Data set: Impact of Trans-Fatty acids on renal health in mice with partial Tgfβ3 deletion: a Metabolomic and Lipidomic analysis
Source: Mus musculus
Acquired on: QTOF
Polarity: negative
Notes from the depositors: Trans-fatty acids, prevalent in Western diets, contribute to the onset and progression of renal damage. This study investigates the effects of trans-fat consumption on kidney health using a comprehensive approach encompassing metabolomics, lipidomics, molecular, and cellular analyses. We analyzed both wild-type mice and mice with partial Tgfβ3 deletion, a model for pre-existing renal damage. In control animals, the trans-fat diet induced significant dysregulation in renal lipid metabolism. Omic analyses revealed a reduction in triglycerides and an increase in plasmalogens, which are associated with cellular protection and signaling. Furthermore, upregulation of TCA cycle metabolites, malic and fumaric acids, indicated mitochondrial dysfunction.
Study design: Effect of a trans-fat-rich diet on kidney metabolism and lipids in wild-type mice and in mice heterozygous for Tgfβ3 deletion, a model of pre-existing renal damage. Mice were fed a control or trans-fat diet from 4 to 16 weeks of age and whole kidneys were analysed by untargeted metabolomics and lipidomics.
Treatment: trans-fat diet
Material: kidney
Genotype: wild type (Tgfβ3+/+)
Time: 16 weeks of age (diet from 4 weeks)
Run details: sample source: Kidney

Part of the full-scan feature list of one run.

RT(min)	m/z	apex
32.73	136.984	5.3e3
32.77	347.093	1.0e4
32.80	127.870	5.8e3
32.82	125.873	9.1e3
32.83	223.028	4.5e3
32.85	112.986	2.2e4
32.85	96.960	7.5e3
32.85	99.926	6.3e3
32.87	292.983	5.6e3
32.90	316.948	4.4e3
33.03	328.903	4.8e3
33.10	146.923	6.2e3
33.12	104.929	1.0e4
33.13	192.929	6.7e3
33.15	102.934	2.4e4
33.15	396.892	5.1e3
33.15	102.975	4.9e3
33.23	1034.991	6.5e4
33.23	162.893	8.2e3
33.25	156.895	5.8e3
33.27	159.894	5.4e3
33.32	1033.990	3.6e5
33.35	1035.992	1.0e4
33.43	143.898	4.4e3
33.45	146.899	6.1e3
33.45	160.893	5.7e3
33.45	204.941	5.5e3
33.45	142.944	4.7e3
33.45	202.939	4.5e3
33.47	190.929	2.7e4
33.47	144.897	4.5e3
33.47	335.862	4.5e3
33.48	102.949	4.1e4
33.48	146.938	3.8e4
33.48	114.989	1.3e4
33.48	322.886	7.8e3
33.48	336.861	4.8e3
33.50	174.956	8.5e4
33.50	304.913	3.0e4
33.50	320.887	2.3e4
33.50	844.946	1.8e4
33.50	158.979	1.7e4
33.50	288.936	1.4e4
33.50	101.950	1.3e4
33.50	319.889	9.7e3
33.50	434.871	4.5e3
33.52	130.966	4.7e4
33.52	894.942	1.8e4
33.52	221.947	1.7e4
33.52	91.913	1.6e4
33.52	134.865	1.4e4
33.52	58.959	1.2e4
33.52	132.868	1.2e4
33.52	136.910	8.8e3
33.52	180.900	6.0e3
33.52	955.970	4.8e3
33.52	90.905	4.6e3
33.53	101.942	2.0e4
33.53	145.934	1.7e4
33.53	944.939	1.4e4
33.53	92.920	9.8e3
33.53	307.856	8.8e3
33.53	110.982	8.2e3
33.53	217.861	7.1e3
33.53	191.948	6.5e3
33.53	132.959	6.4e3
33.53	93.910	6.1e3
33.53	88.970	6.0e3
33.53	136.863	5.1e3
33.53	437.815	4.6e3
33.53	164.928	4.3e3
33.55	180.974	1.4e4
33.55	780.950	1.1e4
33.55	830.947	8.8e3
33.55	338.874	6.9e3
33.55	880.944	6.1e3
33.55	173.871	5.2e3
33.55	129.879	5.1e3
33.55	135.903	5.0e3
33.58	330.980	1.1e5
33.58	280.984	9.6e4
33.58	130.993	7.5e4
33.58	230.986	7.0e4
33.58	180.989	5.1e4
33.58	265.148	1.9e4
33.58	98.955	9.6e3
33.58	128.878	8.6e3
33.58	228.991	6.1e3
33.58	278.987	6.0e3
33.58	172.991	5.4e3
33.58	328.983	5.2e3
33.60	380.977	1.2e5
33.60	125.873	1.2e5
33.60	430.974	9.9e4
33.60	480.971	7.8e4
33.60	127.870	7.6e4
33.60	160.842	7.5e4
33.60	162.839	6.7e4
33.60	530.968	6.0e4
33.60	197.808	2.9e4
33.60	644.960	2.4e4
33.60	195.811	2.1e4
33.60	156.997	2.1e4
33.60	594.963	2.0e4
33.60	311.169	1.7e4
33.60	544.966	1.5e4
33.60	126.881	1.3e4
33.60	199.805	1.3e4
33.60	129.868	1.3e4
33.60	141.868	1.2e4
33.60	494.969	9.4e3
33.60	215.887	8.0e3
33.60	363.925	8.0e3
33.60	309.174	7.9e3
33.60	143.865	7.5e3
33.60	123.878	7.4e3
33.60	144.871	7.0e3
33.60	217.883	6.1e3
33.60	444.973	5.8e3
33.60	168.989	5.4e3
33.60	233.861	5.2e3
33.60	297.153	5.1e3
33.60	122.894	5.0e3
33.60	238.858	4.6e3
33.60	353.202	4.5e3
33.62	580.964	4.1e4
33.62	325.185	3.7e4
33.62	630.961	3.0e4
33.62	694.956	2.7e4
33.62	744.953	2.4e4
33.62	289.906	1.2e4
33.62	181.926	1.0e4
33.62	99.926	9.0e3
33.62	200.863	7.6e3
33.62	293.180	7.5e3
33.62	116.929	6.5e3
33.62	180.917	6.1e3
33.62	216.894	5.5e3
33.62	202.860	5.3e3
33.63	680.957	2.3e4
33.63	373.954	1.4e4
33.63	339.200	8.3e3
33.63	254.937	8.0e3
33.63	299.935	6.9e3
33.63	328.956	5.7e3
33.63	225.916	5.6e3
33.63	838.939	4.6e3
33.65	730.954	1.5e4
33.75	638.953	1.3e4
33.75	588.956	1.2e4
33.75	166.995	4.4e3
33.77	688.949	1.1e4
33.77	538.959	1.1e4
33.77	192.993	6.5e3
33.77	149.004	5.2e3
33.78	738.946	8.8e3
33.78	488.962	8.5e3
33.78	352.857	8.4e3
33.78	438.966	5.9e3
33.80	388.969	4.6e3
33.82	118.993	6.5e3
33.82	788.943	5.8e3
33.82	191.954	5.4e3
33.82	108.989	5.0e3
33.83	180.973	3.8e4
33.83	154.975	1.4e4
33.87	92.994	1.5e4
33.87	110.984	1.5e4
33.88	147.965	6.7e3
33.90	235.944	1.2e4
33.90	155.989	9.8e3
33.92	218.869	5.3e3
33.95	136.984	4.1e4
33.95	226.998	1.8e4
34.02	236.953	1.1e4
34.02	154.991	5.5e3
34.60	229.011	4.7e3
35.20	154.991	4.3e3
39.83	213.056	6.4e3
39.85	121.029	4.3e3
